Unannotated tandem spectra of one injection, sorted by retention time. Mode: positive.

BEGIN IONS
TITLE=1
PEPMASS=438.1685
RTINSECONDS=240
110.0690 5
120.0816 14
121.0850 5
124.0750 6
136.0752 13
148.0436 5
152.0714 13
166.0868 14
176.1067 16
187.1439 9
203.1178 5
221.1291 5
226.1220 10
227.1154 9
229.1333 100
230.1383 11
243.1509 5
255.1137 7
257.1270 14
271.1437 41
272.1174 13
272.1466 11
287.1380 12
289.1544 84
290.1564 20
299.1376 8
317.1499 10
343.1692 12
END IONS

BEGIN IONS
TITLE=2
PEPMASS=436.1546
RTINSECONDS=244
84.0471 7
116.0718 8
181.0964 8
195.0583 6
213.0997 9
214.1093 8
215.1188 8
227.1183 65
228.1227 22
229.1289 10
229.1557 11
241.1315 13
253.1332 6
254.1015 11
255.1152 20
269.1269 30
270.1106 5
270.1325 9
272.1161 56
273.1218 8
286.1274 12
287.1399 100
288.1422 16
289.1530 14
300.1093 11
315.1347 41
316.1360 11
343.1686 14
END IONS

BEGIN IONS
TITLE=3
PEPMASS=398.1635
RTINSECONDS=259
86.0986 5
115.9594 13
120.0814 4
122.0304 4
123.0690 9
130.0650 4
134.0478 4
136.0756 4
146.0270 4
182.0494 100
183.0505 11
184.0496 4
194.0469 5
209.0591 5
212.1295 4
231.0735 10
248.0949 27
266.1069 86
267.1095 10
268.1012 10
285.1192 5
297.1261 6
299.1371 6
302.1489 4
343.1632 4
392.1969 5
END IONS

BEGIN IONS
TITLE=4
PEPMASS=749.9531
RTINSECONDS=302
126.0222 6
149.1332 2
161.1332 2
175.1482 3
201.1638 6
208.0636 5
215.1793 4
288.1261 2
302.1419 2
321.2576 4
339.2679 12
340.2721 3
464.2829 100
465.2865 29
466.2846 10
482.2924 3
END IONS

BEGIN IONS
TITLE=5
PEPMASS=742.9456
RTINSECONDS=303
126.0233 5
161.1310 5
175.1464 3
201.1636 7
208.0626 4
215.1797 4
283.2433 2
288.1247 2
302.1427 2
307.2403 3
314.1424 2
321.2631 5
325.2530 5
339.2673 11
450.2666 40
451.2681 12
452.2728 4
464.2824 100
465.2870 25
466.2821 10
468.2757 6
482.2970 4
END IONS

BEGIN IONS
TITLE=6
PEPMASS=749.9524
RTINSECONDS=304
126.0224 7
161.1324 2
175.1481 3
201.1648 5
208.0644 6
215.1801 3
288.1269 3
314.1414 2
321.2562 3
339.2690 10
340.2718 2
354.1737 2
382.2033 2
464.2826 100
465.2863 33
466.2849 11
482.2953 3
END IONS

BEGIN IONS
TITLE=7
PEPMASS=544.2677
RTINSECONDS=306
156.0345 1
199.1466 1
464.2828 1
510.2916 1
542.2516 19
544.2672 100
END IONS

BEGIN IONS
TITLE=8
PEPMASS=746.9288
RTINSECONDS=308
126.0224 30
319.2425 3
337.2526 14
338.2564 4
355.2630 19
356.2672 5
462.2672 15
463.2705 5
480.2776 100
481.2810 31
482.2788 9
498.2882 16
499.2914 5
END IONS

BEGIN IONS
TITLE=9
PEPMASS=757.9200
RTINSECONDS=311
126.0221 18
148.0044 38
149.0061 2
149.9998 2
337.2536 10
338.2558 3
355.2630 12
356.2657 3
462.2683 11
463.2695 4
480.2785 82
481.2809 22
482.2801 5
498.2881 16
499.2927 4
502.2621 7
503.2634 4
520.2703 100
521.2732 31
522.2707 12
END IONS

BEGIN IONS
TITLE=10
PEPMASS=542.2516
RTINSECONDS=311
126.0223 1
459.3098 1
542.2519 100
END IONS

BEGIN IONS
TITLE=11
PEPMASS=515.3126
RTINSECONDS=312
126.0225 16
140.0381 8
148.0041 100
159.1183 3
211.1490 2
253.1946 2
319.2424 3
337.2526 11
338.2567 3
355.2642 8
394.2732 4
395.2524 2
399.3229 4
415.3201 2
462.2673 7
480.2778 22
481.2795 7
502.2596 8
END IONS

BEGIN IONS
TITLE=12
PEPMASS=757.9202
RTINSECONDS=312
126.0226 23
128.0166 2
148.0045 46
149.0053 2
150.0024 2
319.2450 5
337.2530 9
355.2621 14
356.2713 3
462.2686 6
463.2743 3
464.2838 2
480.2779 81
481.2780 20
482.2788 8
498.2886 13
499.2917 5
502.2645 6
520.2706 100
521.2727 32
522.2750 13
523.2687 3
END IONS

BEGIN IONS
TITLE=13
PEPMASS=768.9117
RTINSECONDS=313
126.0215 3
148.0043 32
269.1365 2
337.2512 2
480.2781 7
502.2610 5
503.2624 2
520.2702 100
521.2747 30
522.2719 9
542.2483 3
END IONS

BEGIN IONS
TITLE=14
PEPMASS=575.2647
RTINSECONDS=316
142.9398 23
411.3147 4
464.2776 5
492.3329 5
538.2516 17
556.2646 5
572.0308 6
575.2643 100
END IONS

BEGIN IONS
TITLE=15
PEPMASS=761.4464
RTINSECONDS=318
126.0224 4
148.0043 9
201.1637 4
208.0641 4
215.1794 2
339.2686 8
340.2712 2
464.2827 100
465.2859 29
466.2844 8
482.2923 7
483.2976 2
486.2642 40
487.2683 12
488.2667 4
494.2924 3
504.2752 26
505.2782 7
506.2765 3
522.2855 37
523.2888 12
524.2860 4
END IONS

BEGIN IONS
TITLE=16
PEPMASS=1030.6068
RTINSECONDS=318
156.0325 3
201.1638 2
339.2696 4
464.2833 100
465.2863 31
466.2857 9
482.2926 16
483.2956 5
486.2641 4
494.2936 72
495.2980 19
496.2945 7
500.3023 4
504.2761 5
512.3031 12
513.3068 4
522.2861 15
523.2908 5
530.3143 6
544.2679 7
545.2703 2
END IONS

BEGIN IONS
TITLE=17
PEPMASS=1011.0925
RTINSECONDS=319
339.2693 3
464.2830 100
465.2864 30
466.2832 9
467.2829 2
478.2987 11
479.3030 2
482.2935 20
483.2969 6
484.2932 2
486.2659 17
487.2695 5
496.3083 4
500.3047 5
504.2758 21
505.2795 6
506.2789 2
522.2858 74
523.2886 21
524.2874 7
999.6042 3
1000.6035 2
END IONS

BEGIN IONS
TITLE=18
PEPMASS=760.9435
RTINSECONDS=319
126.0219 3
148.0043 12
201.1641 4
208.0626 3
215.1798 3
321.2568 3
339.2691 7
464.2828 100
465.2865 31
466.2840 10
482.2933 7
483.2968 2
486.2647 52
487.2684 15
488.2663 5
504.2757 31
505.2774 9
506.2769 3
522.2860 39
523.2892 12
524.2888 4
END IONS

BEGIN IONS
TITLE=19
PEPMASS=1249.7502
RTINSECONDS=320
464.2831 100
465.2864 29
466.2846 9
482.2936 32
483.2965 10
484.2955 3
500.3041 11
501.3073 3
999.6000 13
1000.6041 8
1001.6039 3
END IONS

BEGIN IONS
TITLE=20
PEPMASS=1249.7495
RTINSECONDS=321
464.2831 100
465.2865 29
466.2847 8
482.2934 32
483.2970 9
484.2951 3
500.3036 11
501.3072 3
999.6005 12
1000.6024 7
1001.6032 3
END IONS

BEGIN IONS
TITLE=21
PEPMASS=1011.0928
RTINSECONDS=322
339.2677 3
464.2828 100
465.2862 30
466.2843 8
478.2983 11
479.3000 3
482.2933 20
483.2961 6
486.2649 19
487.2678 5
496.3091 4
500.3033 5
504.2756 25
505.2790 8
506.2763 2
522.2857 79
523.2893 21
524.2879 7
999.5980 3
END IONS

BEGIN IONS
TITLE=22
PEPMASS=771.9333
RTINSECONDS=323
148.0045 18
274.2758 3
339.2687 3
464.2821 39
465.2887 10
466.2845 3
482.2907 2
486.2656 99
487.2676 30
488.2670 8
489.2701 3
502.2252 3
504.2755 73
505.2787 22
506.2745 6
518.2057 5
522.2855 100
523.2896 31
524.2864 10
544.2665 20
545.2770 7
END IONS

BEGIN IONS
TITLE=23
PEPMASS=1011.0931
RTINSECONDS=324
464.2831 100
465.2864 27
466.2859 9
478.2993 10
479.3028 3
482.2931 19
483.2958 5
486.2653 16
487.2675 5
496.3079 3
500.3040 5
504.2761 24
505.2790 7
506.2776 2
522.2861 78
523.2894 22
524.2889 7
999.6014 3
1000.6039 2
END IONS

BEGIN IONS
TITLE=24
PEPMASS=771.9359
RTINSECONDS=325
148.0039 21
208.0613 2
274.2756 3
321.2594 2
339.2686 4
361.2529 2
464.2839 40
465.2853 10
466.2835 4
486.2655 99
487.2693 38
488.2648 9
489.2632 3
502.2243 2
504.2762 75
505.2777 23
506.2773 6
518.2031 5
522.2856 100
523.2900 32
524.2860 10
544.2676 22
545.2709 7
546.2744 2
END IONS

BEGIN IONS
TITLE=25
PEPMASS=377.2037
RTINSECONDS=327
83.0865 5
97.1021 3
104.9688 16
122.9796 11
123.1184 3
359.1907 23
375.1878 5
377.2026 100
END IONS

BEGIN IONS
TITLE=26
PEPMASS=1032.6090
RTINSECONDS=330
399.3261 5
417.3364 10
418.3390 3
464.2834 100
465.2861 28
466.2827 8
482.2935 21
483.2963 6
500.3042 11
501.3077 3
522.2858 2
952.6531 2
END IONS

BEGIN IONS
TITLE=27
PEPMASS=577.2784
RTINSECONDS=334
142.9386 11
457.3304 2
575.2604 1
577.2779 100
END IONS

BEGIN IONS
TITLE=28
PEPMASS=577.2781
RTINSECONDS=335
142.9390 12
199.0226 1
419.3147 1
457.3315 2
577.2787 100
END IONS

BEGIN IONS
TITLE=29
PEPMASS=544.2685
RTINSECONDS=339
142.9373 2
395.3267 2
475.3290 2
542.2524 11
544.2672 100
END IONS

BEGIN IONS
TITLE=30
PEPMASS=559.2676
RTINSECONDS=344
121.1023 1
142.9384 22
144.9372 1
160.9475 1
318.3008 1
458.3315 2
476.3429 1
557.2515 2
559.2669 100
END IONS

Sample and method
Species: Kyphosus vaigiensis
Acquired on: maXis
Preparation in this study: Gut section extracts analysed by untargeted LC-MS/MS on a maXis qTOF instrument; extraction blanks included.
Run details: treatment: mixed Sargassum and Gracilaria diet; material: gut (foregut or midgut); setting: farmed
Project: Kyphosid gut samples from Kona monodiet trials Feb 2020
